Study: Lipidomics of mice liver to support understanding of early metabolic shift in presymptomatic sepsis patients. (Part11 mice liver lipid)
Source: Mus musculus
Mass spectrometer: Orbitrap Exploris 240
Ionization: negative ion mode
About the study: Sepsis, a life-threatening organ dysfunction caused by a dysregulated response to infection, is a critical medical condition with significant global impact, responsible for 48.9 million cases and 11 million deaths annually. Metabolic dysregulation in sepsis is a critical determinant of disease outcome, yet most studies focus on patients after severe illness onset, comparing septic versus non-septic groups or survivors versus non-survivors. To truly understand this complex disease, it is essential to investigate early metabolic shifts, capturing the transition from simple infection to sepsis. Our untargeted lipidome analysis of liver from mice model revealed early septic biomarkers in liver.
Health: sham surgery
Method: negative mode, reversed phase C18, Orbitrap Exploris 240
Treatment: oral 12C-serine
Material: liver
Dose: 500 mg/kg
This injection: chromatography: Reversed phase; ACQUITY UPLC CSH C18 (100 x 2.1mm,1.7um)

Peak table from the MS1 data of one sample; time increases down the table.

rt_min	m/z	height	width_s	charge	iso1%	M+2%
2.92	456.862	1.0e5	11	-	-	-
2.93	697.127	6.1e5	6	1	58	-
2.93	372.901	4.2e5	31	-	-	-
2.93	769.995	4.0e5	6	-	-	-
2.93	1277.223	3.2e5	4	1	58	-
2.93	795.031	2.9e5	6	-	-	-
2.93	692.076	2.3e5	5	-	-	-
2.93	732.023	1.9e5	7	-	-	-
2.93	805.059	1.9e5	2	-	-	-
2.93	775.988	1.6e5	5	-	-	-
2.93	739.173	1.6e5	6	-	-	-
2.94	434.872	3.6e5	13	-	-	-
2.94	759.022	3.2e5	7	1	51	-
2.94	771.129	2.8e5	7	-	-	-
2.94	378.857	1.2e5	9	-	-	-
2.98	993.421	9.3e4	2	-	-	-
2.99	711.070	2.2e5	5	1	55	39
2.99	935.356	2.0e5	4	1	92	61
2.99	991.419	1.5e5	3	-	-	-
2.99	518.142	1.5e5	3	-	-	-
2.99	746.116	1.0e5	6	-	-	-
3.00	473.270	4.6e5	4	1	24	-
3.00	445.275	2.1e5	3	1	18	-
3.00	492.194	1.7e5	4	1	25	29
3.00	631.078	1.4e5	5	1	53	66
3.00	520.139	1.4e5	3	-	-	-
3.00	502.223	1.0e5	4	-	-	-
3.01	482.166	5.6e5	4	1	20	59
3.01	384.161	3.9e5	5	1	27	-
3.01	505.051	1.0e5	4	-	-	-
3.01	651.126	1.0e5	3	-	-	-
3.02	355.158	4.3e5	4	1	34	7
3.02	467.190	3.5e5	5	1	26	-
3.02	374.132	2.8e5	5	1	26	38
3.02	417.207	1.8e5	4	1	22	-
3.02	421.226	1.7e5	4	-	-	-
3.02	373.045	1.3e5	4	-	-	-
3.02	594.396	1.1e5	4	1	58	-
3.02	476.085	1.1e5	4	1	24	55
3.02	420.068	1.1e5	5	-	-	-
3.02	255.233	1.1e5	4	-	-	-
3.02	426.103	1.0e5	5	-	-	-
3.02	677.425	9.5e4	3	-	-	-
3.02	428.100	9.1e4	4	-	-	-
3.03	416.074	3.7e5	5	1	21	101
3.03	294.885	2.0e5	108	-	-	-
3.03	641.108	1.8e5	3	1	57	44
3.03	397.138	9.1e4	5	1	34	-
3.08	219.845	3.3e5	4	-	-	-
3.08	341.049	2.8e5	4	1	13	-
3.08	207.837	1.5e5	3	-	-	-
3.08	205.840	1.5e5	3	-	-	-
3.08	257.819	1.1e5	3	-	-	-
3.08	204.974	1.1e5	5	-	-	-
3.08	255.822	9.2e4	5	-	-	-
3.08	215.868	8.9e4	5	-	-	-
3.09	221.842	1.9e5	5	-	-	-
3.09	651.102	1.8e5	3	1	45	31
3.09	228.960	1.2e5	11	-	-	-
3.09	252.997	1.1e5	5	-	-	-
3.09	271.007	9.6e4	9	-	-	-
3.10	493.242	5.9e5	6	1	29	-
3.10	221.025	3.9e5	45	1	9	-
3.10	346.018	1.7e5	5	-	-	-
3.11	223.028	6.3e5	5	-	-	-
3.11	595.101	5.8e5	3	1	53	40
3.11	518.142	5.1e5	3	-	-	-
3.11	545.272	1.4e5	3	-	-	-
3.11	248.849	8.9e4	3	-	-	-
3.12	239.060	4.9e5	6	-	-	-
3.12	745.119	3.8e5	4	1	66	52
3.12	297.047	2.4e5	5	1	28	-
3.12	655.068	1.9e5	3	-	-	-
3.12	859.459	1.7e5	4	-	-	-
3.12	657.158	1.5e5	5	1	44	-
3.12	656.068	1.3e5	3	-	-	-
3.12	657.066	1.1e5	4	1	38	-
3.12	759.539	1.1e5	6	-	-	-
3.13	445.275	5.7e5	5	1	26	8
3.13	541.257	4.0e5	5	1	26	-
3.13	297.153	3.5e5	5	1	21	-
3.13	291.200	2.0e5	4	1	20	-
3.13	603.228	2.0e5	4	-	-	-
3.13	457.297	1.6e5	5	1	33	-
3.13	1005.499	1.6e5	3	1	36	-
3.13	377.273	1.4e5	7	1	30	-
3.13	343.995	1.4e5	6	-	-	-
3.13	857.462	1.3e5	4	1	72	-
3.13	772.453	1.3e5	3	1	57	-
3.13	248.960	1.2e5	9	-	-	-
3.14	242.943	6.5e5	176	1	5	-
3.14	381.174	6.5e5	3	1	26	-
3.14	393.277	6.4e5	3	1	28	36
3.14	421.226	6.3e5	4	1	24	-
3.14	325.184	6.3e5	5	1	20	-
3.14	311.169	6.3e5	5	1	18	-
3.14	502.223	4.1e5	4	1	29	-
3.14	808.573	4.1e5	3	1	47	-
3.14	339.199	3.5e5	5	1	22	-
3.14	277.184	2.8e5	4	1	25	-
